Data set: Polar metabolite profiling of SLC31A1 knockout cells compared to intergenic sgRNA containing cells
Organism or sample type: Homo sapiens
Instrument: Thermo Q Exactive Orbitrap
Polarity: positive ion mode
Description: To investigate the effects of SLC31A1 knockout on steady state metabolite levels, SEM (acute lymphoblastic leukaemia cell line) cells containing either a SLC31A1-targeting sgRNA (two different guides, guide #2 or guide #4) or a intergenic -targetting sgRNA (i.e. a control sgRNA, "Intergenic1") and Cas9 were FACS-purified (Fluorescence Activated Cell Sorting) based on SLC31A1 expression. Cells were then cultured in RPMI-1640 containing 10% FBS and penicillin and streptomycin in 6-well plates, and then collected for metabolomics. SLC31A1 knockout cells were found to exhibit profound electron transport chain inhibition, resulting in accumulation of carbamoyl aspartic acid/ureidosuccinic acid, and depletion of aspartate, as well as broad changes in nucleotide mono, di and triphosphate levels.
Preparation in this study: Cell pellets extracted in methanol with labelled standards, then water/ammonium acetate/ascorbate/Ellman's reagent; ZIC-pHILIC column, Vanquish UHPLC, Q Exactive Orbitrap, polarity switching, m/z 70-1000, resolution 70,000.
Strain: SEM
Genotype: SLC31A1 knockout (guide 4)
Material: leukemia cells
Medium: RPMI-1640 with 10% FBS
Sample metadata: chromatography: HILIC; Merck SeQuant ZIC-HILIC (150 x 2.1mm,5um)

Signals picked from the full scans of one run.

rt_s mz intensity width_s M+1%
520 97.028 3.3e5 17 -
520 273.059 3.2e5 10 -
520 365.118 3.1e5 5 -
520 298.103 3.1e5 14 -
520 378.139 2.7e5 16 -
521 218.066 1.4e6 28 -
521 230.077 1.2e6 8 -
521 289.102 1.1e6 53 -
521 340.123 1.0e6 13 -
521 158.045 9.7e5 30 -
521 410.129 9.5e5 11 -
521 253.082 8.4e5 14 -
521 159.040 7.8e5 7 -
521 176.055 7.0e5 11 -
521 317.097 6.5e5 14 -
521 446.128 5.9e5 16 -
521 296.076 5.5e5 24 -
521 396.113 5.3e5 17 -
521 403.084 5.2e5 15 -
521 151.039 5.1e5 10 -
521 342.081 5.0e5 56 -
521 227.066 4.7e5 41 -
521 327.118 4.6e5 71 -
521 366.139 4.3e5 60 -
521 136.060 4.2e5 9 -
521 313.175 4.2e5 21 -
521 256.102 3.9e5 36 -
521 177.087 3.8e5 25 -
521 264.071 3.8e5 15 -
521 345.092 3.8e5 8 -
521 347.107 3.6e5 37 -
521 243.061 3.5e5 17 -
521 340.102 3.4e5 9 -
521 273.071 3.3e5 9 -
521 320.145 3.2e5 23 -
522 263.123 2.3e6 14 -
522 324.128 1.9e6 17 -
522 222.116 1.0e6 14 -
522 216.098 8.3e5 16 -
522 322.160 8.1e5 16 -
522 333.129 6.9e5 32 -
522 295.056 6.3e5 14 -
522 254.087 5.6e5 10 -
522 281.076 4.7e5 23 -
522 260.124 4.7e5 10 -
522 204.050 4.4e5 7 -
522 285.071 4.0e5 24 -
522 197.044 4.0e5 16 -
522 349.123 4.0e5 60 -
522 328.113 3.9e5 11 -
522 215.094 3.8e5 11 -
522 288.118 3.7e5 20 -
522 400.243 2.9e5 17 -
522 452.139 2.9e5 9 -
523 260.087 1.4e6 13 -
523 341.097 5.9e5 11 -
523 122.024 5.6e5 10 -
524 287.087 1.9e6 13 -
524 228.050 1.5e6 20 -
524 135.055 1.3e6 11 -
524 313.103 6.7e5 67 -
524 332.146 4.4e5 10 -
524 295.092 3.2e5 42 -
524 316.113 2.4e5 6 -
526 127.050 9.4e5 13 -
526 243.069 2.3e5 11 -
526 416.117 2.3e5 7 -
527 74.096 1.9e6 15 -
527 383.217 2.8e5 66 -
528 124.039 1.2e6 21 -
528 193.061 1.1e6 15 -
528 149.071 2.8e5 61 -
529 152.034 1.8e6 14 -
529 165.066 1.2e6 21 -
529 395.015 1.2e6 20 -
529 147.055 3.4e5 14 -
529 191.055 3.4e5 8 -
529 150.055 2.5e5 5 -
530 74.060 2.1e6 11 -
530 78.067 1.7e6 11 -
530 231.047 5.9e5 28 -
530 274.111 5.4e5 17 -
530 363.139 4.8e5 39 -
530 124.073 3.9e5 11 -
530 98.984 3.3e5 5 -
530 86.096 3.1e5 7 -
530 277.199 2.6e5 7 -
531 110.071 1.8e6 11 -
531 164.085 1.7e6 11 -
531 355.022 1.6e6 18 -
531 416.997 4.0e5 10 -
531 284.123 3.2e5 28 -
531 284.106 2.9e5 6 -
531 245.064 2.8e5 6 -
531 250.112 2.6e5 9 -
533 280.092 1.8e6 9 -
533 292.114 6.1e5 26 -
533 329.005 4.8e5 14 -
533 327.008 4.0e5 77 -
533 362.083 3.9e5 6 -
533 402.132 3.9e5 6 -
533 71.073 3.3e5 8 -
533 274.139 3.2e5 26 -
533 117.076 3.1e5 8 -
533 247.166 2.9e5 60 -
533 271.044 2.8e5 8 -
533 73.065 2.4e5 14 -
534 355.068 1.2e6 30 -
534 164.091 9.1e5 17 -
534 133.074 7.9e5 7 -
535 124.999 1.9e6 11 -
535 104.107 1.8e6 11 -
535 259.107 1.3e6 11 -
535 294.109 5.3e5 11 -
535 135.095 4.9e5 11 -
535 229.118 3.6e5 17 -
535 123.044 2.9e5 17 -
535 433.145 2.7e5 22 -
536 133.063 6.6e5 11 -
536 98.984 4.9e5 8 -
536 114.066 3.6e5 10 -
536 163.061 2.5e5 9 -
537 666.131 1.4e6 11 26
537 261.117 4.7e5 14 -
537 180.029 3.1e5 11 -
537 432.143 2.5e5 6 -
538 197.056 7.0e5 17 -
538 357.118 3.9e5 9 -
538 290.134 3.6e5 14 -
538 252.127 3.3e5 7 -
538 241.154 3.1e5 66 -
539 260.076 1.8e6 83 -
539 335.081 1.4e6 21 -
539 304.113 1.1e6 10 -
539 305.067 4.3e5 9 -
539 405.208 3.1e5 10 -
539 193.082 2.9e5 14 -
541 358.114 1.7e6 11 -
541 323.108 9.1e5 11 -
541 186.087 4.7e5 17 -
541 430.135 4.7e5 11 -
541 294.101 3.1e5 11 -
541 221.065 2.8e5 20 -
541 402.102 2.3e5 18 -
542 182.045 1.8e6 15 -
542 310.113 1.2e6 54 -
542 363.070 1.0e6 10 -
542 205.082 8.8e5 18 -
542 379.030 5.3e5 9 -
542 149.044 5.0e5 11 -
542 384.113 4.5e5 10 -
542 131.082 4.3e5 14 -
542 328.123 3.7e5 10 -
542 362.074 3.4e5 6 -
542 335.144 3.4e5 18 -
542 438.124 3.0e5 15 -
542 452.139 2.7e5 16 -
542 406.133 2.4e5 28 -
542 278.106 2.2e5 10 -
543 306.118 1.9e6 13 17
543 189.037 1.8e6 9 -
543 299.123 4.7e5 17 -
543 273.072 3.7e5 18 -
543 284.097 3.6e5 10 -
543 240.050 3.6e5 14 -
543 338.086 3.2e5 22 -
543 337.123 2.8e5 14 -
543 281.106 2.6e5 14 -
543 151.050 2.3e5 13 -
544 350.108 1.9e6 15 17
544 204.044 1.0e6 46 -
544 261.058 1.0e6 18 -
544 440.139 6.0e5 20 -
544 365.118 4.9e5 15 -
544 345.092 4.9e5 13 -
544 367.134 4.9e5 14 -
544 296.076 3.3e5 22 -
544 141.999 3.3e5 14 -
544 374.074 2.9e5 10 -
544 230.102 2.9e5 33 -
544 266.066 2.9e5 35 -
545 184.108 1.7e6 23 -
545 410.129 9.4e5 16 -
545 409.116 6.0e5 15 -
545 225.087 5.8e5 17 -
545 226.092 5.0e5 13 -
545 412.145 3.1e5 21 -
545 434.128 2.4e5 38 -
545 354.102 2.3e5 17 -
546 259.092 2.1e6 14 14
546 229.082 1.7e6 13 11
546 318.118 1.2e6 39 -
546 336.128 6.9e5 16 -
546 382.134 6.3e5 26 -
546 177.087 4.4e5 16 -
546 317.048 4.0e5 14 -
546 337.093 4.0e5 21 -
546 354.139 3.5e5 23 -
546 295.113 3.3e5 40 -
546 288.055 2.8e5 13 -
546 312.071 2.7e5 14 -
546 357.129 2.6e5 23 -
546 325.103 2.6e5 16 -
547 148.060 1.6e6 9 -
547 289.103 9.0e5 18 -
547 317.097 6.7e5 13 -
547 236.113 5.2e5 30 -
547 231.047 4.5e5 9 -
547 253.111 4.5e5 16 -
547 188.103 3.5e5 21 -
547 224.076 2.9e5 8 -
547 242.113 2.8e5 22 -
547 436.144 2.4e5 22 -
547 424.144 2.4e5 16 -
547 197.044 2.2e5 18 -
547 318.129 2.2e5 10 -
549 323.094 1.1e6 15 -
549 300.118 8.5e5 10 -
549 72.081 6.1e5 12 -
549 356.097 5.6e5 16 -
549 228.196 4.2e5 55 -
549 272.087 4.2e5 10 -
549 155.107 4.0e5 77 -
549 212.106 3.9e5 16 -
549 282.060 3.9e5 22 -
549 305.134 2.9e5 17 -
549 216.098 2.8e5 16 -
549 335.108 2.7e5 26 -
549 305.087 2.6e5 12 -
550 257.065 1.4e6 10 -
550 360.139 9.6e5 12 -
550 270.108 7.6e5 12 -
550 166.071 6.9e5 14 -
550 378.102 5.8e5 22 -
550 298.055 3.9e5 10 -
550 269.065 3.7e5 13 -
550 145.061 2.9e5 7 -
550 178.123 2.7e5 59 -
550 239.102 2.5e5 9 -
551 248.035 1.8e6 9 -
551 253.082 6.7e5 15 -
551 339.108 4.1e5 5 -
551 212.087 3.8e5 5 -
551 426.047 2.7e5 9 -
551 192.050 2.6e5 7 -
552 220.129 2.5e5 33 -
552 371.041 2.3e5 8 -
553 128.082 3.2e5 8 -
553 229.118 2.8e5 14 -
553 277.199 2.4e5 35 -
554 288.069 9.9e5 15 -
557 332.561 2.1e6 13 30
557 147.070 1.7e6 7 -
557 213.050 8.2e5 13 -
557 215.055 2.8e5 43 -
557 147.089 2.5e5 15 -
558 123.055 2.1e6 16 -
558 110.027 8.8e5 10 -
558 147.069 7.8e5 9 -
558 235.634 7.3e5 13 -
558 542.068 5.9e5 10 -
558 414.123 3.5e5 47 -
558 428.036 3.4e5 12 -
558 358.164 3.3e5 8 -
558 102.074 3.0e5 10 -
558 73.790 3.0e5 9 -
559 130.046 2.0e6 8 -
559 169.058 7.7e5 7 -
559 130.042 5.5e5 14 -
559 243.061 4.9e5 14 -
559 130.040 3.3e5 8 -
560 130.045 2.2e6 10 -
560 148.073 1.9e6 12 -
560 132.054 1.8e6 13 -
560 131.047 1.3e6 12 -
560 130.056 1.0e6 10 -
560 130.090 9.9e5 10 -
560 153.029 7.8e5 10 -
560 373.074 5.5e5 17 -
560 193.037 4.3e5 10 -
560 225.053 3.9e5 9 -
560 130.034 3.0e5 6 -
560 73.065 2.7e5 17 -
560 85.052 2.7e5 10 -
560 113.071 2.4e5 39 -
561 130.054 1.8e6 12 -
561 133.060 1.6e6 6 -
561 219.061 1.2e6 10 -
561 368.118 1.0e6 14 -
561 183.040 9.7e5 10 -
561 130.058 4.2e5 10 -
561 231.061 3.7e5 13 -
561 366.057 2.9e5 7 -
562 302.086 1.7e6 15 16
562 130.010 9.8e5 10 -
562 370.134 8.1e5 13 -
562 444.113 7.5e5 16 -
562 147.125 4.9e5 12 -
562 99.055 2.4e5 6 -
564 206.102 1.8e6 14 10
564 147.030 8.1e5 10 -
564 297.060 3.1e5 22 -
564 190.118 2.8e5 15 -
564 108.011 2.8e5 6 -
565 315.071 1.0e6 17 18
565 167.048 7.2e5 10 -
565 173.044 3.8e5 9 -
565 150.055 2.4e5 10 -
565 403.134 2.3e5 23 -
566 201.123 3.7e5 22 -
566 169.986 2.9e5 10 -
566 251.036 2.2e5 6 -
567 87.055 1.9e6 9 -
567 148.004 3.7e5 12 -
567 311.087 2.4e5 38 -
568 160.060 1.7e6 10 -
568 361.182 1.2e6 10 -
568 116.034 8.8e5 8 -
568 198.040 7.4e5 14 -
568 473.119 6.6e5 9 -
568 371.108 5.4e5 10 -
568 393.102 4.2e5 25 -
568 440.139 3.7e5 12 -
568 182.092 3.1e5 18 -
568 210.097 2.9e5 24 -
568 226.082 2.7e5 10 -
568 260.088 2.6e5 14 -
568 404.118 2.4e5 20 -
569 316.102 2.0e6 13 15
569 446.186 8.5e5 12 28
569 199.108 4.9e5 31 -
569 72.044 4.6e5 24 -
569 74.024 3.1e5 8 -
569 163.050 2.6e5 15 -
569 104.111 2.2e5 8 -
570 105.110 1.5e6 13 -
570 144.982 1.2e6 44 -
570 266.123 3.9e5 24 -
570 266.106 3.1e5 27 -
570 207.040 3.1e5 10 -
570 223.100 3.0e5 21 -
570 166.097 2.9e5 55 -
570 208.060 2.6e5 32 -
570 240.050 2.2e5 9 -
572 342.103 1.4e6 14 -
572 299.123 7.4e5 13 -
572 140.071 6.3e5 12 -
572 146.980 5.0e5 41 -
572 227.066 4.2e5 14 -
572 212.084 4.0e5 23 -
572 135.055 2.8e5 10 -
572 313.175 2.4e5 38 -
572 169.061 2.3e5 18 -
573 277.103 1.4e6 17 -
573 394.134 9.7e5 17 -
573 171.029 6.4e5 10 -
573 277.055 5.7e5 13 -
573 347.058 3.9e5 17 -
573 354.139 2.2e5 12 -
574 228.050 1.8e6 13 10
574 245.077 1.5e6 14 -
574 248.124 1.4e6 17 -
574 174.076 1.4e6 21 -
574 376.123 7.2e5 21 -
574 375.090 5.1e5 50 -
574 331.113 5.0e5 20 -
574 285.069 3.2e5 10 -
574 223.092 2.9e5 15 -
575 87.044 2.0e6 9 -
575 101.060 1.5e6 13 -
575 345.081 5.3e5 21 -
575 424.144 2.9e5 22 -
575 281.106 2.5e5 21 -
576 229.082 1.6e6 12 -
576 100.076 7.7e5 10 -
576 162.068 4.6e5 13 -
576 486.145 2.4e5 12 -
576 200.065 2.2e5 5 -
576 100.039 2.2e5 16 -
577 191.066 1.7e6 12 -
577 154.050 9.7e5 13 -
577 166.071 8.3e5 14 -
577 145.061 7.4e5 10 -
577 403.084 6.5e5 18 -
577 164.034 5.9e5 12 -
577 438.124 5.5e5 22 -
577 97.028 5.0e5 14 -
577 205.118 4.6e5 21 -
577 136.039 3.2e5 14 -
577 195.076 3.0e5 16 -
577 433.095 2.9e5 22 -
577 196.081 2.7e5 12 -
577 191.164 2.7e5 35 -
577 256.092 2.6e5 20 -
577 484.166 2.5e5 20 -
579 265.111 1.4e6 29 13
579 363.092 1.3e6 22 -
579 126.055 1.2e6 14 -
579 145.050 7.9e5 13 -
579 177.066 7.2e5 10 -
